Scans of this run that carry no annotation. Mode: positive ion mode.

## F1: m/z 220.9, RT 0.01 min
221.0 -> I=11
207.0 -> I=9
206.2 -> I=23
205.1 -> I=98
204.1 -> I=43
203.2 -> I=12
193.0 -> I=14
178.9 -> I=5
175.1 -> I=7
164.9 -> I=16
163.2 -> I=4
153.0 -> I=4
147.1 -> I=3
132.9 -> I=3
119.0 -> I=3
108.9 -> I=4
72.9 -> I=100

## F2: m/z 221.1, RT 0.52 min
221.1 -> I=5
206.1 -> I=17
205.0 -> I=76
203.1 -> I=13
193.1 -> I=10
179.1 -> I=10
165.0 -> I=6
161.0 -> I=4
133.0 -> I=5
72.7 -> I=100

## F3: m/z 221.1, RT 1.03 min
221.1 -> I=10
207.1 -> I=4
206.1 -> I=10
205.1 -> I=92
203.1 -> I=5
193.1 -> I=14
179.0 -> I=7
165.2 -> I=4
161.1 -> I=3
147.0 -> I=4
72.7 -> I=100

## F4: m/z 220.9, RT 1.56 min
221.1 -> I=15
207.0 -> I=5
206.1 -> I=13
205.0 -> I=100
204.0 -> I=42
203.2 -> I=15
193.1 -> I=12
179.0 -> I=3
165.0 -> I=9
153.0 -> I=3
133.0 -> I=4
72.9 -> I=84

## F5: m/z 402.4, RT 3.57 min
385.4 -> I=20
384.2 -> I=20
282.4 -> I=11
266.2 -> I=23
265.2 -> I=5
249.3 -> I=4
208.1 -> I=9
195.0 -> I=6
194.1 -> I=72
192.1 -> I=6
178.0 -> I=100
136.9 -> I=13
120.9 -> I=10

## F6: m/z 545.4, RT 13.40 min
535.6 -> I=12
530.4 -> I=11
527.5 -> I=14
515.3 -> I=12
513.4 -> I=9
509.5 -> I=3
500.2 -> I=5
499.3 -> I=14
496.5 -> I=4
487.5 -> I=7
483.4 -> I=4
471.2 -> I=10
447.7 -> I=7
428.9 -> I=17
403.5 -> I=7
393.2 -> I=5
384.4 -> I=3
383.4 -> I=64
382.2 -> I=11
381.3 -> I=6
310.3 -> I=4
309.2 -> I=100
259.0 -> I=4
185.0 -> I=15

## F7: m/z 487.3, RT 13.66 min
463.8 -> I=11
459.2 -> I=3
445.9 -> I=100
372.4 -> I=5
326.2 -> I=4
325.0 -> I=72
324.4 -> I=4
185.0 -> I=63

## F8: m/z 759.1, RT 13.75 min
723.1 -> I=21
701.6 -> I=56
700.9 -> I=8
693.6 -> I=5
687.4 -> I=10
675.4 -> I=13
643.2 -> I=11
642.6 -> I=12
641.4 -> I=11
639.3 -> I=8
620.3 -> I=5
609.6 -> I=7
596.5 -> I=10
567.2 -> I=5
541.5 -> I=7
525.4 -> I=6
506.4 -> I=5
435.6 -> I=9
372.6 -> I=4
343.2 -> I=11
304.0 -> I=5
303.2 -> I=100
299.9 -> I=13
295.1 -> I=52
293.0 -> I=15
281.3 -> I=17
241.2 -> I=12
217.0 -> I=15

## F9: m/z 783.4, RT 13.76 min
765.7 -> I=4
765.0 -> I=3
755.3 -> I=4
723.5 -> I=3
621.3 -> I=3
489.2 -> I=7
487.3 -> I=4
481.3 -> I=100
480.2 -> I=72
479.3 -> I=45
463.1 -> I=3
462.2 -> I=4
461.3 -> I=4
336.3 -> I=6
335.3 -> I=6

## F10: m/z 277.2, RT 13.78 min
259.1 -> I=61
241.1 -> I=78
235.2 -> I=93
231.0 -> I=42
217.1 -> I=100
215.1 -> I=11
213.0 -> I=28
201.2 -> I=9
191.0 -> I=8
177.1 -> I=3
174.9 -> I=4
163.1 -> I=31
161.1 -> I=3
96.7 -> I=5

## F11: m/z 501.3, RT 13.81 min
493.2 -> I=4
483.4 -> I=21
482.8 -> I=37
472.3 -> I=4
471.4 -> I=7
465.4 -> I=7
455.0 -> I=6
399.8 -> I=7
384.9 -> I=6
383.0 -> I=8
348.2 -> I=9
347.2 -> I=100
339.2 -> I=5
322.2 -> I=6
321.1 -> I=4
305.2 -> I=8
283.0 -> I=3
277.1 -> I=11
275.1 -> I=6
255.0 -> I=5
247.1 -> I=13
233.2 -> I=5
206.2 -> I=4

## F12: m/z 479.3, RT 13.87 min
461.2 -> I=22
417.2 -> I=100
389.1 -> I=3
299.0 -> I=10
283.2 -> I=21
271.1 -> I=8
255.1 -> I=10
241.1 -> I=21
237.0 -> I=6
227.0 -> I=14
225.0 -> I=13

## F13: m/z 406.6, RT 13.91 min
406.5 -> I=12
400.2 -> I=32
397.6 -> I=100
389.6 -> I=16
388.8 -> I=65
384.4 -> I=25
383.8 -> I=40
376.9 -> I=13
375.2 -> I=8
371.0 -> I=18
368.1 -> I=20
365.3 -> I=22
363.1 -> I=26
362.4 -> I=19
361.3 -> I=18
360.0 -> I=51
349.5 -> I=95
347.2 -> I=11
303.3 -> I=41
295.2 -> I=45
290.8 -> I=45
287.6 -> I=24
268.3 -> I=19
245.0 -> I=17
243.4 -> I=19
178.1 -> I=16
162.9 -> I=49
133.0 -> I=9

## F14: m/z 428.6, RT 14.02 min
419.8 -> I=53
413.2 -> I=8
410.2 -> I=31
392.5 -> I=20
387.3 -> I=16
384.9 -> I=27
370.4 -> I=18
368.4 -> I=11
367.3 -> I=13
357.2 -> I=15
356.2 -> I=27
345.9 -> I=18
343.3 -> I=7
342.2 -> I=11
341.2 -> I=87
336.5 -> I=15
316.1 -> I=34
315.3 -> I=12
312.9 -> I=100
298.1 -> I=27
297.1 -> I=11
265.1 -> I=21
260.4 -> I=10
248.1 -> I=7
203.0 -> I=8
196.8 -> I=21
186.2 -> I=48
184.9 -> I=55

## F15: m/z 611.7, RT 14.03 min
611.7 -> I=63
593.6 -> I=100
591.7 -> I=39
589.5 -> I=15
581.7 -> I=12
576.3 -> I=25
575.3 -> I=71
568.4 -> I=19
565.3 -> I=33
552.6 -> I=13
545.0 -> I=17
543.3 -> I=63
539.0 -> I=25
493.3 -> I=41
490.5 -> I=26
473.4 -> I=20
472.4 -> I=27
449.4 -> I=27
432.3 -> I=21
421.6 -> I=20
403.5 -> I=12
402.5 -> I=25
377.3 -> I=16
356.1 -> I=16
355.2 -> I=50
316.6 -> I=23
287.2 -> I=48
269.2 -> I=14

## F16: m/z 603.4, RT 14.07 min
588.3 -> I=12
584.7 -> I=12
573.4 -> I=8
572.4 -> I=13
565.4 -> I=6
553.5 -> I=5
545.3 -> I=15
543.3 -> I=41
515.5 -> I=11
513.4 -> I=6
485.5 -> I=3
480.4 -> I=4
465.5 -> I=4
453.1 -> I=6
451.5 -> I=5
442.4 -> I=6
441.4 -> I=100
440.5 -> I=21
437.6 -> I=3
409.2 -> I=6
357.5 -> I=4
339.4 -> I=16
327.2 -> I=4
317.2 -> I=9
309.2 -> I=25

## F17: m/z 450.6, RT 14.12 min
442.2 -> I=7
441.2 -> I=22
431.2 -> I=13
427.5 -> I=11
423.4 -> I=17
420.7 -> I=9
414.4 -> I=4
398.2 -> I=18
393.3 -> I=49
384.5 -> I=4
379.0 -> I=9
374.8 -> I=6
363.1 -> I=5
351.1 -> I=10
345.1 -> I=5
340.5 -> I=7
335.0 -> I=12
333.0 -> I=7
323.3 -> I=14
304.2 -> I=4
289.3 -> I=5
288.3 -> I=100
287.5 -> I=77
265.3 -> I=8
249.2 -> I=6
216.9 -> I=5
197.1 -> I=15
177.2 -> I=4

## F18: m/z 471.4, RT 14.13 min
462.0 -> I=4
453.4 -> I=7
443.1 -> I=5
441.0 -> I=5
413.2 -> I=5
310.2 -> I=17
309.2 -> I=100
308.1 -> I=4
219.6 -> I=4
199.0 -> I=5
186.0 -> I=8
185.0 -> I=72

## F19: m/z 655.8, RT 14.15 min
637.7 -> I=9
612.6 -> I=10
598.6 -> I=10
583.3 -> I=7
530.9 -> I=3
523.0 -> I=5
492.8 -> I=6
476.5 -> I=4
475.0 -> I=27
447.0 -> I=4
437.2 -> I=7
431.3 -> I=7
404.2 -> I=3
403.1 -> I=100
241.1 -> I=4
225.1 -> I=3

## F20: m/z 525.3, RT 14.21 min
525.5 -> I=47
516.0 -> I=4
507.5 -> I=22
501.5 -> I=4
496.2 -> I=5
489.3 -> I=4
486.2 -> I=4
484.0 -> I=20
481.9 -> I=9
457.3 -> I=7
453.3 -> I=3
363.4 -> I=5
348.2 -> I=4
347.2 -> I=100
289.3 -> I=5
243.0 -> I=3
201.0 -> I=19

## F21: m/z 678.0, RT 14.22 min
677.7 -> I=57
668.9 -> I=6
660.6 -> I=52
659.5 -> I=44
654.2 -> I=9
641.9 -> I=13
640.2 -> I=10
639.5 -> I=18
620.0 -> I=11
618.7 -> I=36
617.6 -> I=100
611.8 -> I=10
599.7 -> I=15
581.9 -> I=18
562.9 -> I=6
558.7 -> I=7
549.6 -> I=9
546.7 -> I=9
545.9 -> I=11
509.6 -> I=8
470.4 -> I=12
467.3 -> I=12
449.5 -> I=33
383.7 -> I=8
375.1 -> I=19
347.5 -> I=7
335.5 -> I=12
289.3 -> I=6

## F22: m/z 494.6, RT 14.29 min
494.5 -> I=9
485.6 -> I=12
479.5 -> I=10
477.7 -> I=9
475.4 -> I=50
474.8 -> I=89
474.1 -> I=100
466.3 -> I=11
465.0 -> I=17
458.4 -> I=16
454.6 -> I=10
453.4 -> I=9
450.7 -> I=8
449.4 -> I=8
440.6 -> I=12
437.4 -> I=18
436.6 -> I=6
428.4 -> I=6
376.9 -> I=6
374.5 -> I=10
363.2 -> I=5
332.4 -> I=83
316.8 -> I=7
314.5 -> I=21
311.1 -> I=19
296.4 -> I=12
205.7 -> I=7
176.8 -> I=5

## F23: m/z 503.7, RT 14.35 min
494.0 -> I=13
488.6 -> I=10
486.5 -> I=17
485.5 -> I=95
481.5 -> I=9
477.8 -> I=17
475.4 -> I=21
467.4 -> I=24
449.3 -> I=7
444.3 -> I=9
443.5 -> I=12
429.5 -> I=11
415.2 -> I=21
413.2 -> I=8
395.5 -> I=14
341.1 -> I=49
339.3 -> I=7
331.0 -> I=14
324.9 -> I=76
321.1 -> I=7
309.5 -> I=16
299.1 -> I=48
281.2 -> I=100
265.1 -> I=10
230.1 -> I=15
180.9 -> I=14
178.9 -> I=24
162.8 -> I=72

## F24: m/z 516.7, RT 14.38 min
516.7 -> I=40
508.0 -> I=32
507.3 -> I=29
499.5 -> I=73
496.1 -> I=14
495.3 -> I=29
472.6 -> I=15
471.4 -> I=13
458.2 -> I=22
457.1 -> I=17
449.0 -> I=19
444.5 -> I=15
416.9 -> I=27
409.4 -> I=16
407.1 -> I=24
400.7 -> I=100
398.9 -> I=14
377.2 -> I=33
375.1 -> I=22
366.2 -> I=30
355.3 -> I=21
354.2 -> I=15
346.8 -> I=18
343.2 -> I=29
333.2 -> I=20
310.0 -> I=49
295.3 -> I=31
221.3 -> I=18

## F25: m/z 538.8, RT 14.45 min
538.6 -> I=20
532.6 -> I=7
529.4 -> I=7
523.3 -> I=5
521.3 -> I=13
519.4 -> I=34
518.6 -> I=100
509.6 -> I=11
508.9 -> I=9
493.5 -> I=7
481.4 -> I=17
477.5 -> I=3
469.4 -> I=4
437.3 -> I=4
424.1 -> I=4
423.2 -> I=3
420.8 -> I=6
377.2 -> I=8
359.4 -> I=9
285.9 -> I=5

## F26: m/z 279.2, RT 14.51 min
261.2 -> I=8
247.1 -> I=100
229.1 -> I=12
219.1 -> I=19
215.1 -> I=79
211.2 -> I=7
201.1 -> I=14
191.0 -> I=4
187.0 -> I=37
178.9 -> I=5
173.0 -> I=4
158.9 -> I=6

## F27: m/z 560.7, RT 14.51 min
560.6 -> I=33
551.9 -> I=8
544.4 -> I=3
543.6 -> I=9
542.5 -> I=6
540.3 -> I=14
539.1 -> I=6
529.5 -> I=7
524.3 -> I=6
514.3 -> I=15
511.0 -> I=3
506.4 -> I=7
503.0 -> I=8
444.8 -> I=4
399.3 -> I=100
392.6 -> I=3
380.4 -> I=6
376.9 -> I=6
375.1 -> I=18
362.0 -> I=5
359.1 -> I=3
309.2 -> I=5
295.1 -> I=5

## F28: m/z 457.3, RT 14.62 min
457.4 -> I=14
440.2 -> I=4
439.4 -> I=48
421.6 -> I=4
413.4 -> I=5
403.7 -> I=3
385.4 -> I=3
384.3 -> I=9
383.2 -> I=78
366.1 -> I=14
365.2 -> I=100
340.3 -> I=6
339.2 -> I=81
295.1 -> I=37

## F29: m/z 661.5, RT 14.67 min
661.7 -> I=5
643.5 -> I=63
625.3 -> I=5
601.6 -> I=100
583.5 -> I=35
575.5 -> I=5
571.9 -> I=3
565.6 -> I=15
529.5 -> I=26
511.4 -> I=59
493.3 -> I=18
485.3 -> I=4
475.4 -> I=3
469.5 -> I=14
451.4 -> I=49
433.5 -> I=44
415.4 -> I=17
409.4 -> I=6
397.5 -> I=25
387.7 -> I=3
379.4 -> I=19
361.5 -> I=4
353.4 -> I=6
343.3 -> I=6
335.3 -> I=8
319.3 -> I=6

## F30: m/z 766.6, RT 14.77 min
748.7 -> I=100
730.6 -> I=6
722.7 -> I=11
706.6 -> I=25
704.7 -> I=8
688.7 -> I=33
670.7 -> I=7
662.8 -> I=6
644.7 -> I=7
634.5 -> I=5
616.6 -> I=7
548.6 -> I=4
530.6 -> I=10
512.6 -> I=6

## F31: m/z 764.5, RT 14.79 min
747.5 -> I=7
746.6 -> I=100
729.7 -> I=3
728.6 -> I=10
720.6 -> I=31
704.7 -> I=19
702.6 -> I=24
686.5 -> I=10
660.6 -> I=5
642.6 -> I=4
546.6 -> I=12
529.5 -> I=4
528.7 -> I=18
511.5 -> I=4
493.7 -> I=7
479.3 -> I=6
463.4 -> I=5
433.5 -> I=5
415.5 -> I=3
361.4 -> I=3
335.3 -> I=6

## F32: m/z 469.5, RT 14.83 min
469.4 -> I=3
460.4 -> I=11
451.5 -> I=100
450.2 -> I=5
448.1 -> I=4
440.1 -> I=10
439.5 -> I=9
433.6 -> I=37
425.3 -> I=5
415.5 -> I=5
397.4 -> I=12
395.2 -> I=3
381.3 -> I=5
379.6 -> I=4
364.3 -> I=4
361.4 -> I=8
353.4 -> I=3
337.6 -> I=5
335.2 -> I=12
313.4 -> I=3
311.2 -> I=3
298.2 -> I=7
297.2 -> I=4
237.4 -> I=5
195.2 -> I=4

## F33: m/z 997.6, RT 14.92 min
997.7 -> I=56
967.9 -> I=5
923.7 -> I=24
836.8 -> I=11
835.7 -> I=82
527.4 -> I=100
509.4 -> I=5
467.3 -> I=64
437.4 -> I=37
407.4 -> I=45
365.3 -> I=10

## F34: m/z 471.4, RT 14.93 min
453.3 -> I=20
435.5 -> I=5
309.2 -> I=28
295.1 -> I=71
277.0 -> I=15
217.0 -> I=5
205.0 -> I=8
199.1 -> I=100

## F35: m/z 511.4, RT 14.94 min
493.4 -> I=79
483.5 -> I=7
475.5 -> I=8
465.7 -> I=3
451.4 -> I=100
433.5 -> I=87
415.5 -> I=21
405.4 -> I=4
397.4 -> I=16
395.5 -> I=4
393.3 -> I=6
379.4 -> I=17
377.5 -> I=5
375.6 -> I=3
361.4 -> I=4
305.4 -> I=3
293.2 -> I=5
285.4 -> I=8
267.3 -> I=4
265.3 -> I=3

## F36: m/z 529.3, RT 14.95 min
511.4 -> I=100
493.4 -> I=23
488.1 -> I=27
487.4 -> I=20
475.5 -> I=3
469.4 -> I=80
451.5 -> I=98
433.5 -> I=30
415.5 -> I=16
413.3 -> I=4
397.3 -> I=18
395.6 -> I=5
379.4 -> I=13
347.5 -> I=6
305.5 -> I=4
227.3 -> I=6

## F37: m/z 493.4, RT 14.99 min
475.3 -> I=21
433.5 -> I=100
431.3 -> I=43
415.4 -> I=25
405.5 -> I=4
383.3 -> I=4
379.3 -> I=15
377.3 -> I=7
361.4 -> I=6
335.5 -> I=4
299.1 -> I=3
297.1 -> I=13
271.1 -> I=6
255.0 -> I=5
241.0 -> I=10
239.0 -> I=9
237.2 -> I=5
227.1 -> I=6

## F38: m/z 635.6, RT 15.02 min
617.6 -> I=100
599.5 -> I=7
545.4 -> I=99
485.5 -> I=8
467.5 -> I=10
449.4 -> I=7
413.4 -> I=24
395.4 -> I=14
377.4 -> I=5
369.5 -> I=5

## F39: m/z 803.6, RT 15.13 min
785.6 -> I=56
767.5 -> I=7
759.7 -> I=100
743.5 -> I=11
741.7 -> I=7
725.7 -> I=12
717.7 -> I=8
699.7 -> I=42
681.7 -> I=7
671.6 -> I=3
641.5 -> I=5
639.7 -> I=4
585.5 -> I=82
567.6 -> I=14
525.6 -> I=7

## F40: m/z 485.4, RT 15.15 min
476.5 -> I=4
467.4 -> I=100
449.5 -> I=36
443.9 -> I=21
431.3 -> I=9
425.6 -> I=3
421.3 -> I=4
413.5 -> I=18
395.3 -> I=21
391.4 -> I=4
377.4 -> I=8
351.5 -> I=3
345.5 -> I=3

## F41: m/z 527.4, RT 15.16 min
527.8 -> I=4
509.4 -> I=79
499.5 -> I=3
491.5 -> I=14
485.9 -> I=8
481.6 -> I=3
468.6 -> I=4
467.4 -> I=100
457.5 -> I=7
449.5 -> I=53
431.5 -> I=35
413.5 -> I=13
395.5 -> I=24
377.3 -> I=6
253.3 -> I=3

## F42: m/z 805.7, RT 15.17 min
805.7 -> I=6
787.6 -> I=94
769.5 -> I=8
761.5 -> I=100
745.6 -> I=12
743.6 -> I=27
727.5 -> I=12
719.6 -> I=9
701.6 -> I=40
700.5 -> I=4
683.6 -> I=9
673.6 -> I=4
643.6 -> I=6
625.5 -> I=3
587.7 -> I=28
586.5 -> I=10
585.5 -> I=6
571.5 -> I=5
569.6 -> I=4
551.5 -> I=8

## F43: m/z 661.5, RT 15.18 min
643.6 -> I=15
601.5 -> I=100
583.4 -> I=3
547.4 -> I=10
529.6 -> I=8
511.4 -> I=10
493.4 -> I=13
469.6 -> I=9
451.5 -> I=28
433.4 -> I=22
415.5 -> I=13
397.5 -> I=5
359.5 -> I=4

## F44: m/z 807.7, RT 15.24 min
807.7 -> I=3
789.7 -> I=100
763.6 -> I=56
762.7 -> I=4
761.7 -> I=4
749.6 -> I=4
747.7 -> I=8
745.7 -> I=17
729.8 -> I=4
717.8 -> I=4
703.7 -> I=14
702.3 -> I=4
685.6 -> I=5
645.4 -> I=4
627.6 -> I=17
588.7 -> I=4
587.7 -> I=3
571.6 -> I=3
570.6 -> I=4
553.5 -> I=5
483.3 -> I=4

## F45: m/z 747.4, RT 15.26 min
729.6 -> I=100
728.7 -> I=45
703.8 -> I=25
702.7 -> I=18
689.6 -> I=9
687.8 -> I=47
687.2 -> I=54
669.6 -> I=26
668.9 -> I=6
659.8 -> I=7
651.7 -> I=12
643.5 -> I=6
615.6 -> I=11
529.3 -> I=17
511.3 -> I=36
493.6 -> I=14
469.5 -> I=32
457.3 -> I=6
451.4 -> I=59
449.6 -> I=11
433.6 -> I=46
415.5 -> I=7
405.4 -> I=6
398.4 -> I=7
397.6 -> I=18
379.3 -> I=11
377.3 -> I=6
273.1 -> I=6

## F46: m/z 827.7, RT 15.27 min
783.6 -> I=12
767.7 -> I=3
741.6 -> I=16
723.5 -> I=6
701.6 -> I=100
683.6 -> I=8
659.6 -> I=32
651.6 -> I=7
643.6 -> I=21
641.7 -> I=8
629.5 -> I=6
609.6 -> I=7
601.7 -> I=16

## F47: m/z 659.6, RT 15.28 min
644.6 -> I=9
642.5 -> I=4
641.6 -> I=100
623.6 -> I=29
616.4 -> I=4
615.6 -> I=19
613.4 -> I=4
601.8 -> I=4
600.5 -> I=10
599.5 -> I=40
591.7 -> I=5
581.6 -> I=35
563.7 -> I=9
545.6 -> I=6
543.5 -> I=12
527.6 -> I=23
509.5 -> I=23
491.7 -> I=9
473.4 -> I=4
467.6 -> I=9
449.5 -> I=14
431.5 -> I=24
413.6 -> I=4
393.6 -> I=4
377.3 -> I=5
371.7 -> I=4
351.3 -> I=13
321.4 -> I=7

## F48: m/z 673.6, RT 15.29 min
659.6 -> I=11
658.6 -> I=64
656.7 -> I=16
655.6 -> I=100
644.7 -> I=5
643.6 -> I=28
641.5 -> I=4
640.6 -> I=25
630.6 -> I=4
629.5 -> I=10
625.5 -> I=12
615.5 -> I=18
612.5 -> I=6
611.5 -> I=6
597.6 -> I=6
557.6 -> I=3
524.5 -> I=4
509.6 -> I=4
491.5 -> I=6

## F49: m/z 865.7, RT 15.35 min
847.5 -> I=4
806.7 -> I=16
805.7 -> I=100
685.7 -> I=7
625.6 -> I=16

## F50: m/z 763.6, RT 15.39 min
745.5 -> I=100
727.7 -> I=32
719.7 -> I=56
703.6 -> I=23
701.7 -> I=24
687.6 -> I=24
685.4 -> I=4
683.6 -> I=3
669.6 -> I=8
659.7 -> I=12
641.7 -> I=4
583.4 -> I=4
545.5 -> I=6
527.4 -> I=12
509.3 -> I=8
467.3 -> I=3
449.5 -> I=6
431.6 -> I=8

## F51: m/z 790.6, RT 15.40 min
783.6 -> I=9
772.7 -> I=100
754.8 -> I=9
746.9 -> I=13
730.7 -> I=67
712.7 -> I=67
694.6 -> I=6
656.7 -> I=12
625.3 -> I=6
529.3 -> I=10
511.6 -> I=10
493.5 -> I=6
487.2 -> I=6
469.4 -> I=11
451.6 -> I=28
433.5 -> I=31
415.4 -> I=7
395.3 -> I=4
379.3 -> I=4
377.5 -> I=5
361.4 -> I=7
355.5 -> I=4
325.3 -> I=4
321.4 -> I=7
267.2 -> I=5
262.3 -> I=26
244.1 -> I=28
227.1 -> I=6

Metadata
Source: Actaea racemosa
MS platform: LTQ XL
Material: seed extract
Data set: Analysis of botanicals and botanical supplements by LC-MS/MS-based molecular networking: approaches for annotating plant metabolites and authentication
